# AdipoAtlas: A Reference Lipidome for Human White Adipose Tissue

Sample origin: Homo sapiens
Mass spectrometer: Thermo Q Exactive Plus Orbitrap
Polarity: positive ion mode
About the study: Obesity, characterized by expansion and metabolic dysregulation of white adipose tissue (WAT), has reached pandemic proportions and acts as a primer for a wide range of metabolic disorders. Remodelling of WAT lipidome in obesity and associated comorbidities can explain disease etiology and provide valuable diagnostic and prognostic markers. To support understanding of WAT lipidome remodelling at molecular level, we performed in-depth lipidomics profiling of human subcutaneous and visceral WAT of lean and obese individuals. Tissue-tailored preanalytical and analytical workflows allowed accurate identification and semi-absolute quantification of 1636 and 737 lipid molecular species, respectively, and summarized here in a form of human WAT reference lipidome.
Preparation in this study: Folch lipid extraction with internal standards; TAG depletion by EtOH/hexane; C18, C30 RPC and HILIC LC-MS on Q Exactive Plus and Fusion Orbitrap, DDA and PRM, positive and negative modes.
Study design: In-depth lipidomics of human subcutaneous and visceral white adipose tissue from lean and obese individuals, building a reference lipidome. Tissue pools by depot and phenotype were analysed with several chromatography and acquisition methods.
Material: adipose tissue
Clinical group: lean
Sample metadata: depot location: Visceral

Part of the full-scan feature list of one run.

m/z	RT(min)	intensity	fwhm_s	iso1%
476.769	5.99	3.9e5	3	-
218.937	5.99	3.5e5	2	-
165.001	5.99	3.3e5	3	-
162.907	5.99	3.2e5	3	-
199.949	5.99	2.9e5	3	-
200.947	5.99	2.8e5	3	-
240.016	5.99	2.2e5	2	-
247.004	6.00	1.5e6	3	-
282.950	6.00	1.1e6	5	-
209.040	6.00	1.1e6	4	-
157.084	6.00	9.7e5	6	-
164.921	6.00	9.7e5	3	-
198.951	6.00	7.0e5	3	-
281.952	6.00	5.3e5	3	-
189.970	6.00	5.0e5	4	-
174.014	6.00	5.0e5	3	-
173.079	6.00	4.8e5	5	-
184.889	6.00	4.7e5	2	-
285.949	6.00	4.7e5	2	-
457.233	6.00	4.5e5	3	-
171.099	6.00	4.4e5	5	-
189.073	6.00	4.1e5	5	-
386.968	6.00	3.7e5	2	-
299.183	6.00	3.2e5	4	-
258.963	6.00	3.1e5	3	-
362.957	6.00	2.1e6	4	-
244.954	6.00	2.0e6	4	-
271.973	6.00	1.5e6	4	-
228.984	6.00	1.3e6	3	-
435.979	6.00	1.1e6	4	-
329.007	6.00	1.0e6	4	-
468.972	6.00	1.0e6	8	-
364.953	6.00	9.4e5	7	-
369.113	6.00	8.4e5	3	-
353.976	6.00	7.6e5	3	-
246.951	6.00	7.3e5	3	-
347.131	6.00	6.4e5	5	-
632.978	6.00	6.0e5	3	-
367.952	6.00	5.9e5	4	-
599.985	6.00	5.9e5	3	-
326.957	6.00	5.7e5	5	-
492.254	6.00	5.1e5	3	-
162.941	6.00	3.2e5	4	-
151.084	6.00	3.0e5	3	-
809.961	6.01	1.1e6	5	-
411.010	6.01	9.7e5	2	-
517.983	6.01	9.0e5	3	-
727.957	6.01	7.4e5	5	-
724.422	6.01	5.4e5	4	-
572.957	6.01	5.3e5	2	-
850.962	6.01	5.1e5	2	-
363.955	6.01	4.3e5	4	-
299.009	6.01	4.1e5	3	-
185.115	6.01	4.0e5	4	-
201.991	6.01	3.7e5	2	-
258.054	6.02	1.4e6	5	-
444.961	6.02	1.0e6	18	-
490.963	6.02	9.5e5	10	-
577.976	6.02	7.8e5	2	-
919.006	6.02	5.6e5	2	-
575.017	6.02	4.9e5	3	-
787.984	6.02	3.3e5	4	-
350.990	6.03	2.6e6	3	-
400.078	6.03	1.8e6	8	-
982.972	6.03	1.3e6	13	-
350.986	6.03	9.8e5	4	-
474.993	6.03	5.9e5	3	-
637.978	6.03	4.6e5	2	-
269.013	6.04	1.5e6	3	-
220.167	6.04	1.2e6	5	-
253.975	6.04	9.9e5	6	-
772.972	6.04	6.3e5	3	-
250.051	6.04	5.6e5	9	-
520.297	6.04	5.5e5	4	-
677.978	6.05	2.6e6	6	50
237.075	6.05	2.6e6	14	-
590.994	6.05	2.3e6	15	24
340.057	6.05	1.7e6	10	-
596.477	6.05	1.6e6	7	-
768.448	6.05	1.5e6	10	-
995.501	6.05	1.3e6	9	-
277.098	6.05	1.2e6	9	-
502.981	6.05	9.5e5	4	-
654.959	6.05	9.5e5	13	-
955.000	6.05	9.0e5	5	-
760.483	6.05	7.0e5	4	-
1082.020	6.05	5.1e5	3	-
759.981	6.06	2.2e6	6	-
749.491	6.06	2.0e6	11	61
1034.360	6.06	1.0e6	3	-
238.067	6.06	9.8e5	10	-
189.002	6.06	6.5e5	12	-
528.959	6.06	6.4e5	5	-
900.969	6.06	2.2e6	12	-
1118.004	6.06	1.6e6	5	-
1089.364	6.06	1.6e6	5	-
831.494	6.06	1.5e6	3	-
911.007	6.06	1.5e6	6	-
1116.699	6.06	1.4e6	7	-
1061.695	6.06	1.2e6	4	-
